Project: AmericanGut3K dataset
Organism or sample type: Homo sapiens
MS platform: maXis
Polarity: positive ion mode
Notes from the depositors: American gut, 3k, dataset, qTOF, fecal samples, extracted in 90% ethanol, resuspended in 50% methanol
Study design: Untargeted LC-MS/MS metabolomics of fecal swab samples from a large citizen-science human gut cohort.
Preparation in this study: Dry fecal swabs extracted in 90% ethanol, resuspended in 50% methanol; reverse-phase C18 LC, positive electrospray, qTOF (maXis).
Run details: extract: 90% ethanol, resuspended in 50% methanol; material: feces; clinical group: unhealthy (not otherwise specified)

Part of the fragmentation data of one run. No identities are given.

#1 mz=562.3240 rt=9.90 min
89.060	13
117.072	5
117.089	8
155.072	7
167.182	6
207.122	5
274.209	5
279.174	5
282.279	62
283.294	6
286.990	5
298.278	6
309.327	8
310.309	41
330.842	12
356.219	8
365.176	5
393.209	6
445.303	6
457.266	5
469.317	9
503.266	7
510.984	8
515.330	10
516.328	8
518.808	7
554.503	8
559.144	5
559.312	8
559.382	100
559.466	7
559.515	26
560.382	49
560.469	7
560.612	6
562.330	58

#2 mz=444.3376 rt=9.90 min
179.108	37
197.080	26
231.143	22
253.070	39
255.164	21
339.239	26
341.205	25
358.100	26
373.803	37
373.953	28
399.227	100
400.228	41
415.243	19
416.330	38
424.218	31
428.363	21
441.311	27

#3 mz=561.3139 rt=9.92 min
117.089	4
125.023	7
147.079	4
204.126	4
264.848	7
265.182	5
277.210	5
282.283	19
310.314	22
315.257	4
360.028	6
395.271	6
413.297	6
458.348	6
469.318	6
515.319	20
516.315	7
541.389	4
548.130	7
558.523	4
559.146	5
559.314	16
559.379	100
559.518	23

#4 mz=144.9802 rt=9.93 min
121.966	100
123.966	4
131.961	11
144.981	22

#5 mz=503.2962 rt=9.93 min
138.129	61
139.006	44
172.097	49
205.138	53
294.168	49
317.196	58
333.221	47
334.989	32
342.204	35
355.068	32
366.134	35
387.982	33
437.183	46
457.285	51
458.280	40
462.256	49
471.167	42
480.471	46
483.480	28
500.376	39
501.251	33
501.325	100
501.666	44

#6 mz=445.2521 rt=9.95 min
84.044	13
179.070	9
200.075	7
205.192	7
225.044	10
237.142	9
239.960	7
251.118	8
276.087	7
309.205	10
340.120	9
354.229	7
361.156	14
371.196	9
386.388	7
388.076	15
399.230	34
427.339	15
441.788	8
443.285	31
443.334	100
443.410	8

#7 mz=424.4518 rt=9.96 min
142.165	4
146.093	4
177.110	3
195.123	5
223.119	7
228.221	5
249.147	4
379.301	8
422.208	6
424.454	100

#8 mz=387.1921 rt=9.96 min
82.945	36
225.044	36
339.345	67
341.194	55
352.188	20
371.171	21
371.230	31
385.257	100

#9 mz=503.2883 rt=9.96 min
87.042	22
177.013	19
266.943	21
281.070	16
292.915	16
306.273	29
311.189	15
312.306	19
336.984	20
344.969	22
354.046	26
394.998	22
412.269	19
426.144	25
457.278	81
458.276	15
463.157	26
471.130	20
500.363	16
501.351	100

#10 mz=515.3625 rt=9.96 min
98.984	6
133.103	7
185.943	4
208.916	4
226.895	4
256.260	3
283.258	4
288.844	6
327.199	4
355.243	5
392.298	5
468.362	5
469.320	5
472.380	4
473.277	5
484.417	4
489.805	5
496.988	3
509.523	3
509.963	3
512.490	4
513.267	5
513.342	9
513.467	5
515.357	100

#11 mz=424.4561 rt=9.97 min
113.134	4
133.087	4
143.166	3
164.922	3
177.108	4
193.194	3
195.133	4
200.202	2
219.123	3
258.899	4
284.812	3
286.206	4
299.319	3
307.116	3
309.152	2
342.956	4
377.325	3
421.726	3
422.188	3
422.278	4
422.332	2
424.451	100

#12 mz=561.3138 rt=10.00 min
139.107	6
140.049	8
175.132	7
221.140	5
264.275	5
277.219	7
282.286	6
291.233	5
310.312	11
377.467	6
401.221	4
411.266	9
457.275	16
515.318	10
533.399	6
559.316	7
559.382	100
559.512	21

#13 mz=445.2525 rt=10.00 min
89.060	19
200.863	11
303.165	25
335.055	11
341.196	44
359.042	12
377.256	13
399.233	40
400.241	28
401.242	16
442.454	10
443.298	74
443.331	100

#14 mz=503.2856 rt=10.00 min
150.033	6
204.183	6
211.123	5
227.218	10
279.079	4
286.818	3
295.072	4
341.197	4
354.225	4
457.277	21
458.273	9
500.364	7
500.441	8
500.483	3
501.000	5
501.309	6
501.400	5
503.284	100

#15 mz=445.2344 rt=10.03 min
160.959	11
217.102	21
277.070	13
283.120	12
304.141	17
310.804	12
344.185	15
357.175	15
399.240	48
442.417	30
443.296	53
443.333	100

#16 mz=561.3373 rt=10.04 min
117.093	5
256.262	6
281.296	4
282.284	7
299.293	5
403.902	6
457.275	6
483.506	5
515.315	6
516.336	6
517.303	5
543.546	4
557.216	5
559.381	100
559.514	32
559.801	5

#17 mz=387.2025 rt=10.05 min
126.963	2
139.121	3
184.021	4
223.071	3
265.203	4
321.138	5
322.769	3
341.190	14
342.195	3
343.238	5
385.261	15
387.200	100

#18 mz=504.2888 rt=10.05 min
183.063	11
190.900	13
278.939	14
298.815	13
310.893	20
327.163	19
339.186	12
355.240	15
359.203	20
400.239	21
412.264	10
437.201	16
438.079	14
457.278	42
458.288	28
485.358	26
501.239	14
501.312	21
501.436	11
502.348	26
502.432	15
504.287	100

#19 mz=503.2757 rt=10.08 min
162.991	5
207.016	6
226.958	5
245.098	3
298.157	5
299.143	3
311.302	3
325.228	4
387.881	3
399.231	3
437.263	4
443.228	4
457.275	18
501.178	4
501.326	6
501.371	8
501.511	4
503.282	100

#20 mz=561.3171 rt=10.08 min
167.948	5
282.277	11
310.316	10
351.366	4
395.173	5
415.227	7
418.165	5
501.257	4
515.318	14
516.310	5
557.796	7
559.382	100
559.515	28
561.325	93

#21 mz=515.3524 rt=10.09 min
85.047	3
134.084	3
208.918	3
256.262	3
274.275	4
336.808	3
403.464	2
411.260	4
422.365	3
436.987	2
469.319	4
470.319	2
512.499	3
513.356	3
513.514	2
515.355	100

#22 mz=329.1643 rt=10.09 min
90.973	44
213.819	100
223.140	42
245.849	56
253.904	44
255.967	42
281.905	51
283.152	44
284.158	77
289.149	72
325.968	49
327.201	47

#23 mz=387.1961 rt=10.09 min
80.946	5
161.979	6
189.052	8
216.930	5
283.154	4
300.070	3
319.002	3
339.344	6
341.161	3
341.194	12
342.186	4
342.979	3
344.984	4
355.161	3
362.006	3
372.225	5
385.139	7
385.257	40
385.330	3
387.201	100

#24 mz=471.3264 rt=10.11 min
90.977	3
91.074	3
162.908	4
177.115	4
258.887	3
300.051	5
301.011	3
302.958	3
349.130	3
379.241	5
405.129	3
468.234	3
468.320	4
469.203	3
469.321	7
469.426	4
469.492	4
471.330	100

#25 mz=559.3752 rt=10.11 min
84.045	6
87.043	24
118.095	3
203.140	5
216.927	3
223.081	4
261.225	9
303.146	5
303.181	4
328.208	3
330.845	6
355.285	5
364.032	3
372.115	3
374.295	3
390.086	5
411.276	4
430.448	4
484.348	3
489.105	4
493.007	6
502.400	3
515.282	6
515.323	11
515.373	3
516.321	10
538.460	3
540.980	3
556.377	6
556.554	4
557.357	3
557.511	10
559.383	100

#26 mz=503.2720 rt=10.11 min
80.945	20
162.048	27
203.187	38
236.142	19
307.201	32
309.256	27
345.051	29
372.951	26
375.910	18
399.231	23
437.255	23
457.270	57
459.269	20
481.031	25
501.332	100

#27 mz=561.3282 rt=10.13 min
163.148	4
282.282	9
310.305	6
489.340	4
515.323	21
547.589	5
559.382	100
559.517	27
561.328	91

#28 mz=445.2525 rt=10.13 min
107.969	12
135.117	9
181.087	12
183.100	9
220.982	11
279.089	10
283.177	7
293.808	8
360.973	10
371.224	5
388.285	6
399.237	37
401.187	8
424.414	7
430.108	6
443.292	29
443.333	100
443.445	7

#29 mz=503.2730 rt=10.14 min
131.083	20
190.905	23
229.081	20
235.136	23
243.053	26
267.983	42
285.273	28
353.225	21
375.153	26
390.792	21
399.242	49
411.085	23
411.921	20
412.803	29
415.243	20
436.991	23
437.190	21
437.512	31
457.272	100
458.284	18
459.073	18
469.093	19
472.994	21
496.105	24
500.378	20
501.344	43

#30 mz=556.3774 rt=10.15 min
87.020	22
87.043	100
101.982	18
133.086	30
157.124	19
198.130	17
215.160	29
223.041	19
223.065	17
271.228	18
283.265	16
323.296	18
326.944	16
327.201	21
351.007	15
355.066	19
373.200	33
411.274	33
417.159	24
488.835	34
489.029	19
515.331	26
537.388	18
543.863	26
552.565	17
553.248	16
553.285	18
553.344	37
553.469	23
553.833	20
553.864	33
554.275	17
554.363	40
554.424	70
554.505	20
